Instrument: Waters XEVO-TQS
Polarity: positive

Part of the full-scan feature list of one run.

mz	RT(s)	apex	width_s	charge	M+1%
179.981	252	1.7e6	27	-	-
222.628	252	1.6e6	12	-	-
111.139	254	1.1e7	14	-	-
111.203	254	1.0e7	12	-	-
111.267	254	9.9e6	12	-	-
110.947	254	9.3e6	14	-	-
111.075	254	8.0e6	16	-	-
181.710	254	7.1e6	16	-	-
113.381	254	3.6e6	33	-	-
69.320	254	3.5e6	29	-	-
176.843	254	2.5e6	22	-	-
177.355	254	2.4e6	18	-	-
134.322	254	2.2e6	16	-	-
152.765	256	4.6e6	10	-	-
153.213	256	4.4e6	12	-	-
152.893	256	4.0e6	16	-	-
176.907	256	3.6e6	14	-	-
137.075	256	3.4e6	18	-	-
239.085	256	2.3e6	20	-	-
145.529	256	1.8e6	14	-	-
158.208	256	1.7e6	14	-	-
87.636	258	3.4e6	114	-	-
87.764	258	3.4e6	190	-	-
295.881	258	2.8e6	55	-	-
97.947	258	2.7e6	29	-	-
122.026	258	2.3e6	33	-	-
112.228	260	8.7e6	29	-	-
112.932	260	6.6e6	35	-	-
112.292	260	6.4e6	29	-	-
113.253	260	6.1e6	37	-	-
112.804	260	5.2e6	35	-	-
112.612	260	3.9e6	31	-	-
112.356	260	3.7e6	31	-	-
113.317	260	3.5e6	45	-	-
112.676	260	2.9e6	47	-	-
224.421	260	2.4e6	24	-	-
140.341	260	2.2e6	20	-	-
112.868	262	4.9e6	18	-	-
148.666	262	3.2e6	24	-	-
293.320	262	2.7e6	16	-	-
220.899	262	2.6e6	55	-	-
222.564	262	2.3e6	20	-	-
112.164	264	6.9e6	24	-	-
112.997	264	5.0e6	49	-	-
111.780	264	5.0e6	24	-	-
170.759	264	4.7e6	61	-	-
130.031	264	3.4e6	41	-	-
113.637	264	2.9e6	33	-	-
113.445	264	2.8e6	20	-	-
130.223	264	2.6e6	14	-	-
129.903	264	2.1e6	14	-	-
122.154	264	2.0e6	12	-	-
235.115	264	1.8e6	14	-	-
252.083	264	1.8e6	16	-	-
180.109	266	3.7e6	18	-	-
99.484	266	3.6e6	63	-	-
180.301	266	3.6e6	20	-	-
113.573	266	2.4e6	35	-	-
222.756	266	2.3e6	29	-	-
357.157	266	2.1e6	16	-	-
121.770	266	1.6e6	14	-	-
111.908	268	8.2e6	14	-	-
112.100	268	7.5e6	24	-	-
112.036	268	7.0e6	31	-	-
111.972	268	6.8e6	29	-	-
111.396	268	4.7e6	24	-	-
112.420	268	4.2e6	31	-	-
112.740	268	4.2e6	47	-	-
195.285	268	3.1e6	86	-	-
235.051	268	2.5e6	24	-	-
327.768	268	1.7e6	16	-	-
111.844	270	4.7e6	24	-	-
114.213	270	4.1e6	100	-	-
148.923	270	3.4e6	35	-	-
134.002	270	3.4e6	167	-	-
221.604	270	3.1e6	37	-	-
139.061	270	2.9e6	24	-	-
222.628	270	2.7e6	12	-	-
139.125	270	2.3e6	12	-	-
148.538	270	1.7e6	16	-	-
134.194	272	3.0e6	57	-	-
149.115	272	2.9e6	41	-	-
194.709	272	2.4e6	41	-	-
178.636	272	2.4e6	33	-	-
179.212	272	2.1e6	27	-	-
178.508	274	3.9e6	80	-	-
292.744	274	2.8e6	24	-	-
223.781	274	2.7e6	29	-	-
177.291	274	2.5e6	57	-	-
453.260	276	2.4e6	29	-	-
223.268	276	1.7e6	10	-	-
223.012	278	2.8e6	31	-	-
292.872	278	2.7e6	65	-	-
223.204	278	2.7e6	35	-	-
199.255	278	2.4e6	22	-	-
221.283	278	2.4e6	43	-	-
160.706	280	6.4e6	14	-	-
160.898	280	6.1e6	16	-	-
161.090	280	5.5e6	22	-	-
160.834	280	4.7e6	35	-	-
